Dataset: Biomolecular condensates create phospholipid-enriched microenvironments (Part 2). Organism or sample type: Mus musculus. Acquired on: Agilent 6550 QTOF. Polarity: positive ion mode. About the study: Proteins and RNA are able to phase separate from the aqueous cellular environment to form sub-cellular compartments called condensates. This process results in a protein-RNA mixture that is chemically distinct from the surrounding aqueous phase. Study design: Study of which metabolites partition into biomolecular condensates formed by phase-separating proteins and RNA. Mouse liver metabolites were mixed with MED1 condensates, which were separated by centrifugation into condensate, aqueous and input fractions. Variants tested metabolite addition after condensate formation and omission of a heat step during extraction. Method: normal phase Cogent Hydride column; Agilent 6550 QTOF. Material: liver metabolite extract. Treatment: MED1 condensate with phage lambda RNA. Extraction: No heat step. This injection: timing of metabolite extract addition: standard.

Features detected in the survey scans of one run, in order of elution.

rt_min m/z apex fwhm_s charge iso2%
2.03 351.2 2.0e4 74 - -
2.03 256.2 1.7e4 26 - -
2.04 181.1 3.2e4 45 - -
2.04 346.3 3.0e4 43 - -
2.04 301.2 2.5e4 24 - -
2.04 287.2 2.4e4 98 - -
2.04 183.1 1.2e4 11 - -
2.06 229.1 3.5e4 44 - -
2.06 343.3 3.5e4 43 - -
2.06 330.3 3.4e4 77 - -
2.06 199.1 3.2e4 42 - -
2.06 420.3 3.1e4 79 - -
2.06 342.3 2.9e4 13 - -
2.06 167.1 2.8e4 43 - -
2.06 273.2 2.4e4 37 - -
2.06 216.2 2.2e4 7 - -
2.06 245.2 2.2e4 10 - -
2.06 367.3 2.0e4 41 - -
2.06 416.3 1.8e4 34 - -
2.06 397.4 1.8e4 28 - -
2.06 399.3 1.7e4 25 - -
2.06 137.1 1.7e4 30 - -
2.06 788.6 1.6e4 10 - -
2.06 335.2 1.3e4 9 - -
2.08 341.3 3.5e4 112 - -
2.08 344.3 3.0e4 28 - -
2.08 355.3 2.9e4 108 - -
2.08 358.3 2.7e4 48 - -
2.08 356.3 2.6e4 29 - -
2.08 400.3 2.0e4 35 - -
2.08 353.3 2.0e4 38 - -
2.08 179.1 1.6e4 25 - -
2.08 512.4 1.4e4 10 - -
2.09 370.3 3.2e4 46 - -
2.09 291.2 2.1e4 19 - -
2.09 411.4 1.7e4 16 - -
2.09 265.2 1.6e4 27 - -
2.09 413.4 1.4e4 16 - -
2.09 426.4 1.2e4 10 - -
2.11 258.2 2.8e4 28 - -
2.11 225.1 2.6e4 45 - -
2.11 274.2 2.2e4 8 - -
2.11 383.3 2.0e4 56 - -
2.11 186.1 1.9e4 4 - -
2.11 428.4 1.3e4 20 - -
2.13 301.2 3.7e4 29 - -
2.13 228.2 3.6e4 13 - -
2.13 570.5 2.8e4 24 - -
2.13 384.3 1.8e4 34 - -
2.13 298.3 1.7e4 21 - -
2.13 139.1 1.4e4 10 - -
2.14 272.2 3.6e4 32 - -
2.14 314.3 3.3e4 35 - -
2.14 237.1 3.3e4 119 - -
2.14 302.2 2.7e4 24 - -
2.14 232.2 2.0e4 23 - -
2.14 381.3 1.8e4 33 - -
2.14 688.5 1.4e4 4 - -
2.14 395.4 1.3e4 12 - -
2.16 287.2 3.0e4 113 - -
2.16 332.2 2.9e4 46 - -
2.16 288.2 2.2e4 38 - -
2.16 416.2 2.2e4 36 - -
2.16 270.3 2.0e4 29 - -
2.16 186.1 1.9e4 9 - -
2.16 304.2 1.6e4 25 - -
2.16 556.4 1.4e4 5 - -
2.18 374.3 3.0e4 44 - -
2.18 267.2 1.7e4 15 - -
2.18 610.1 1.2e4 13 - -
2.19 234.1 1.8e4 18 - -
2.21 370.3 2.2e4 16 - -
2.23 237.2 2.0e4 17 - -
2.23 861.7 1.8e4 11 - -
2.24 245.2 2.3e4 11 - -
2.27 561.1 1.9e4 9 - -
2.29 860.7 3.6e4 18 - -
2.29 614.5 3.1e4 24 - -
2.29 300.3 2.6e4 27 - -
2.29 342.3 2.6e4 75 - -
2.29 242.2 1.5e4 4 - -
2.29 155.1 1.5e4 20 - -
2.31 202.1 2.9e4 69 - -
2.31 302.2 2.4e4 54 - -
2.31 251.2 1.8e4 9 - -
2.33 411.4 1.5e4 7 - -
2.34 746.6 3.2e4 18 1 -
2.36 161.1 1.8e4 7 - -
2.36 475.1 1.5e4 5 - -
2.39 176.1 2.4e4 15 - -
2.41 300.1 3.4e4 13 - -
2.42 136.1 3.0e4 33 - -
2.42 185.2 1.7e4 26 - -
2.44 172.1 2.9e4 23 - -
2.51 658.5 3.1e4 21 - -
2.51 190.1 1.9e4 16 - -
2.54 772.6 1.5e4 9 - -
2.56 147.1 2.7e4 6 - -
2.56 475.3 1.8e4 8 - -
2.56 439.1 1.6e4 7 - -
